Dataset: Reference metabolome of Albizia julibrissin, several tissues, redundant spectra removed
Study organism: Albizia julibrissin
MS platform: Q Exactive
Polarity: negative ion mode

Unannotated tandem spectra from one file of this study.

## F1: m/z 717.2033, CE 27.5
59.0125 570; 71.0125 59; 79.9560 63; 80.9640 43; 93.0334 271; 111.0439 56; 117.0334 104; 119.0492 1000; 132.0204 83; 133.0285 59; 134.0363 181; 135.0439 51; 137.0235 142; 145.0286 397; 155.0342 91; 160.0158 410; 161.0238 173; 163.0392 594; 173.0448 510; 175.0393 516; 177.0547 46; 193.0499 197; 233.0661 191; 255.0297 56; 284.0320 48; 319.0823 639; 320.0845 46; 323.0786 66; 337.0930 620; 431.0980 70; 501.1406 339; 511.1855 50; 541.1543 147; 657.1832 159; 685.2021 46; 717.2047 376

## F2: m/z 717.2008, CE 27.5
59.0126 275; 71.0125 57; 79.9562 33; 93.0334 340; 108.0208 96; 109.0286 69; 117.0334 94; 119.0493 1000; 120.0526 36; 124.0156 52; 125.0234 149; 132.0207 84; 134.0368 93; 137.0236 229; 145.0287 428; 149.9949 98; 152.0105 76; 153.0184 32; 155.0343 82; 160.0159 381; 161.0237 66; 163.0394 773; 165.0549 47; 168.0059 154; 173.0449 392; 175.0393 356; 193.0502 72; 319.0825 555; 320.0859 33; 323.0770 34; 337.0932 184; 501.1400 259; 657.1831 425; 658.1849 65

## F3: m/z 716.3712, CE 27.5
59.0125 33; 61.9870 1000

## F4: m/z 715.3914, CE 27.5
57.0332 66; 59.0125 113; 71.0126 94; 72.9918 37; 85.0284 43; 89.0233 34; 97.0647 191; 101.0231 60; 123.0805 92; 125.0962 1000; 126.0993 40; 169.0859 37; 171.1020 137; 187.0969 569; 197.1180 103; 209.1175 55; 211.1329 86; 253.0924 59; 291.1966 93; 309.2072 132; 405.1768 72; 423.1891 105; 715.3910 943

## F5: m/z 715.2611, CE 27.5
58.0047 49; 59.0125 959; 71.0125 678; 72.9918 68; 85.0282 120; 87.0075 81; 89.0232 1000; 95.0127 57; 101.0232 342; 108.0206 35; 113.0234 317; 119.0339 438; 121.0285 48; 131.0340 46; 133.0282 35; 134.0362 39; 135.0443 64; 136.0156 311; 143.0342 59; 145.0285 107; 146.0364 39; 150.0313 46; 151.0392 268; 160.0157 49; 161.0233 83; 161.0447 62; 162.0314 589; 163.0373 48; 165.0549 80; 175.0389 55; 177.0550 459; 179.0556 161; 180.0422 36; 195.0659 75; 357.1343 84; 517.1876 61

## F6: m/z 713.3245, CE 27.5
59.0125 204; 71.0125 265; 72.9918 54; 75.0075 93; 85.0282 148; 87.0076 73; 89.0232 66; 99.0077 102; 101.0232 56; 109.0282 61; 113.0231 135; 119.0492 124; 132.0208 86; 134.0363 137; 136.0154 51; 151.0393 65; 160.0158 307; 163.0388 78; 175.0392 390; 191.0708 50; 193.0498 135; 221.1912 89; 249.0611 52; 265.1805 72; 271.0247 200; 283.1912 123; 299.0194 291; 300.0249 65; 301.0350 216; 301.2025 111; 327.1227 176; 337.0928 543; 463.2554 128; 566.1091 60; 567.1116 107; 713.3259 1000

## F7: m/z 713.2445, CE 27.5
59.0126 87; 71.0126 86; 85.0284 56; 89.0234 39; 101.0235 36; 109.0284 116; 113.0233 49; 132.0206 119; 134.0364 197; 136.0157 117; 146.0360 39; 149.0600 53; 151.0392 120; 160.0158 554; 165.0551 31; 175.0393 779; 176.0459 56; 190.0626 31; 191.0705 66; 193.0502 182; 267.0667 83; 279.0674 67; 282.0899 54; 294.0893 52; 297.1121 100; 312.1003 125; 327.1237 350; 328.1281 35; 337.0929 1000; 338.0962 83; 345.1317 37; 357.1345 37; 713.2441 66

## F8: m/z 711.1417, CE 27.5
59.0125 923; 71.0125 244; 72.9917 90; 75.0074 183; 85.0283 144; 87.0074 116; 89.0232 91; 96.9590 259; 101.0231 107; 113.0232 137; 151.0029 361; 160.0393 283; 178.9978 224; 181.0497 134; 203.0344 87; 243.0290 129; 255.0297 284; 263.0562 117; 267.0725 151; 271.0244 550; 295.1096 103; 299.0196 190; 300.0276 972; 301.0349 962; 302.0370 93; 327.1252 96; 335.1230 195; 339.1234 117; 417.1546 116; 463.0880 518; 505.0996 1000; 506.1040 109; 579.1320 97; 651.2661 89; 667.1440 208; 679.2590 200

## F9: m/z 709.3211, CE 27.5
57.0332 49; 59.0126 1000; 71.0125 200; 78.9579 93; 85.0284 50; 96.9590 98; 101.0234 64; 109.0649 59; 113.0232 63; 153.1790 51; 160.9095 43; 162.8294 42; 171.1017 99; 183.1385 224; 197.1180 202; 199.0968 223; 201.1128 53; 207.1026 149; 207.1364 44; 209.1168 207; 211.1145 80; 211.1334 566; 227.1281 83; 235.0824 75; 253.0925 166; 266.1889 42; 293.2129 63; 300.0273 60; 479.9985 63; 577.2410 75

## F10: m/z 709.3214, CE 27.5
59.0126 361; 71.0126 73; 73.0284 35; 78.9579 80; 96.9589 38; 101.0233 35; 109.0650 60; 113.0234 34; 152.9953 36; 155.1071 31; 161.0448 31; 163.1123 48; 171.1021 109; 181.0863 31; 183.1385 155; 199.0971 355; 207.1015 160; 209.1182 76; 211.1336 1000; 212.1367 61; 225.1126 125; 227.1300 32; 235.0822 61; 253.0930 110; 255.0296 48; 284.0329 40; 285.0400 31; 327.2160 32; 375.2178 44; 435.1872 56; 447.2212 42; 593.2966 39; 611.3069 55; 629.3150 46; 637.3194 66; 655.3367 64

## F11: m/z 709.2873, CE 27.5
59.0126 57; 151.0030 84; 178.9980 61; 227.0349 39; 243.0299 120; 255.0299 315; 271.0250 684; 272.0290 56; 299.0190 40; 300.0276 1000; 301.0347 325; 709.2867 496

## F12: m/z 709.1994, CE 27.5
59.0126 46; 71.0126 47; 85.0281 92; 87.0075 49; 96.9590 44; 191.0555 1000; 192.0588 38; 337.0933 185; 371.0997 31

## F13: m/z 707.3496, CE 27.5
59.0126 222; 71.0126 147; 89.0232 150; 97.0285 42; 101.0233 132; 111.0805 69; 113.0233 64; 119.0340 47; 125.0234 40; 179.0552 51; 197.1178 331; 211.1337 45; 235.0823 39; 291.1968 233; 309.2072 1000; 310.2108 93; 397.1352 216; 415.1458 303

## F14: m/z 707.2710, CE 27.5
59.0125 62; 61.9870 141; 71.0124 49; 78.9577 130; 151.0027 75; 152.9951 69; 163.0025 32; 178.9985 78; 209.1186 94; 227.0337 45; 243.0291 118; 255.0297 311; 256.0321 31; 271.0248 629; 272.0307 62; 299.0193 37; 300.0275 1000; 301.0346 317; 311.2224 36; 675.3460 33; 707.2697 464

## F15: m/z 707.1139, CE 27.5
96.9589 1000

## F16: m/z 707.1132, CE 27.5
96.9589 1000

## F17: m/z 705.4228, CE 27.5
59.0126 258; 71.0125 36; 153.0914 101; 205.1231 39; 209.1179 93; 277.2174 1000; 278.2209 76

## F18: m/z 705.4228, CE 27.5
59.0126 1000; 61.9869 36; 71.0126 77; 73.0280 40; 83.0490 109; 101.0234 38; 113.0233 38; 209.1178 711; 210.1223 43; 253.0936 44; 277.2174 833; 278.2206 63; 291.2335 271; 301.2169 40; 319.2286 103

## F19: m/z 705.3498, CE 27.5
55.0175 19; 57.0333 52; 59.0125 127; 71.0126 320; 72.9919 68; 73.0281 38; 75.0075 392; 83.0125 39; 85.0283 385; 87.0077 104; 89.0233 29; 95.0129 45; 99.0076 146; 101.0231 63; 113.0233 365; 115.0025 38; 117.0179 21; 157.0139 18; 161.0449 25; 175.0240 68; 209.1178 197; 269.1026 34; 277.2173 445; 278.2207 35; 383.1350 32; 705.3493 1000

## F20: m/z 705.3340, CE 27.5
59.0125 308; 61.9871 49; 71.0126 251; 73.0283 43; 83.0126 50; 83.0490 65; 85.0283 63; 87.0076 56; 89.0232 270; 97.0283 42; 101.0232 207; 113.0233 98; 119.0340 77; 125.0232 66; 125.0961 52; 161.0452 47; 163.1120 96; 165.1277 127; 179.0550 46; 183.1383 539; 191.1435 44; 207.1020 58; 209.1178 1000; 211.1333 88; 225.1132 75; 227.1287 175; 235.0815 59; 245.1909 109; 253.0928 77; 289.1809 390; 307.1916 499; 308.1944 43; 397.1353 192; 415.1460 176; 673.3435 652; 674.3482 88

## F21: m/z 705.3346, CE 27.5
57.0331 53; 59.0126 686; 71.0126 549; 72.9918 52; 75.0075 165; 83.0125 68; 85.0284 223; 87.0075 140; 89.0232 430; 97.0283 60; 99.0079 95; 101.0233 290; 113.0233 259; 119.0339 130; 125.0232 78; 125.0960 60; 161.0445 49; 163.1119 74; 179.0552 73; 185.1182 92; 191.1433 109; 207.1019 56; 209.1181 257; 211.1334 54; 235.0823 55; 237.1132 61; 245.1914 180; 249.0616 58; 289.1812 826; 290.1835 65; 293.2140 98; 307.1915 881; 308.1946 76; 397.1347 370; 415.1456 340; 705.3338 1000

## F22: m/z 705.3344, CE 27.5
59.0125 227; 71.0125 198; 85.0281 41; 87.0075 47; 89.0232 176; 97.0283 34; 101.0233 145; 109.0647 100; 111.0442 37; 113.0234 67; 119.0340 58; 125.0234 45; 179.0553 43; 209.1176 32; 235.0820 49; 245.1906 45; 289.1809 1000; 290.1843 76; 307.1916 77; 397.1351 264; 415.1454 187

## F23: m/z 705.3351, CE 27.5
59.0126 265; 71.0126 213; 73.0283 34; 83.0127 36; 85.0282 53; 87.0076 52; 89.0232 218; 97.0282 36; 101.0233 173; 109.0648 66; 113.0233 78; 119.0339 83; 125.0234 58; 125.0962 31; 161.0451 33; 163.1122 41; 179.0556 52; 185.1176 38; 191.1438 53; 207.1024 38; 209.1183 59; 225.1134 50; 235.0817 46; 245.1910 115; 289.1811 1000; 290.1851 72; 307.1916 296; 397.1353 290; 415.1459 232

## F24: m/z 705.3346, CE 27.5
59.0126 527; 71.0126 372; 73.0282 59; 83.0127 67; 85.0283 79; 87.0075 86; 89.0232 411; 97.0284 82; 97.0646 49; 101.0233 317; 113.0234 132; 119.0340 128; 125.0234 104; 125.0962 82; 137.0965 53; 143.0342 55; 161.0449 64; 163.1121 82; 179.0553 96; 185.1178 78; 191.1436 90; 207.1019 66; 209.1178 262; 211.1333 52; 225.1128 51; 235.0819 88; 237.1130 81; 245.1907 213; 263.2015 45; 289.1810 858; 290.1846 66; 307.1915 1000; 308.1949 93; 397.1351 414; 415.1461 402; 705.3298 92

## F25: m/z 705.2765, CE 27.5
59.0126 186; 71.0126 141; 72.9917 48; 75.0074 45; 85.0283 54; 87.0075 56; 89.0233 85; 96.9589 150; 99.0077 169; 101.0230 68; 111.0075 85; 113.0236 77; 113.9948 554; 134.0361 140; 156.0055 524; 160.0157 205; 161.0235 156; 174.0161 1000; 175.0217 57; 175.0392 208; 185.1177 50; 193.0493 117; 201.1127 50; 209.1176 69; 211.1328 59; 235.0606 53; 271.0246 42; 289.1803 69; 299.0197 78; 580.1584 65; 587.2443 51; 605.2608 285; 606.2625 57; 645.2548 248; 646.2579 55; 669.4046 63

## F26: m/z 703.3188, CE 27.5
59.0125 1000; 61.9870 45; 71.0125 634; 72.9917 52; 73.0283 115; 83.0125 81; 85.0282 249; 87.0074 71; 89.0232 323; 95.0128 60; 96.9588 52; 99.0077 103; 101.0232 354; 111.0076 53; 113.0233 305; 119.0341 98; 125.0236 145; 134.0362 44; 143.0337 78; 145.0284 85; 150.0310 43; 161.0447 75; 163.0389 43; 168.0053 50; 179.0553 64; 183.1022 46; 299.0190 66; 306.0771 76; 455.2657 47; 599.3077 828; 600.3115 127; 617.3175 711; 618.3230 104; 659.3318 96; 673.3048 48; 703.3245 144

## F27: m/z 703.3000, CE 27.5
59.0125 39; 71.0125 101; 78.9846 71; 79.9560 161; 80.9639 855; 85.0282 40; 87.0075 41; 94.9796 206; 101.0229 32; 106.9796 33; 122.9747 48; 134.9748 57; 148.9904 72; 152.9853 63; 164.9854 143; 206.9961 33; 225.0070 205; 703.2999 1000

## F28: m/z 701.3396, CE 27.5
59.0125 127; 61.9871 119; 71.0126 212; 72.9918 59; 80.9640 144; 83.0127 55; 85.0282 51; 87.0075 51; 89.0231 38; 94.9795 34; 99.0076 119; 101.0232 31; 111.0076 54; 112.9869 336; 115.0027 122; 142.9977 213; 164.9856 36; 171.1022 45; 173.0086 113; 174.0162 1000; 175.0242 237; 209.1180 339; 211.1338 211; 223.1334 48; 225.0073 37; 227.1290 50; 237.1499 91; 263.1284 60; 551.2834 34

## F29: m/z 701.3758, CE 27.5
59.0125 85; 171.1019 53; 183.1384 61; 211.1335 1000; 212.1370 45; 253.0928 39; 447.2235 64

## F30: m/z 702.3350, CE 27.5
61.9871 1000
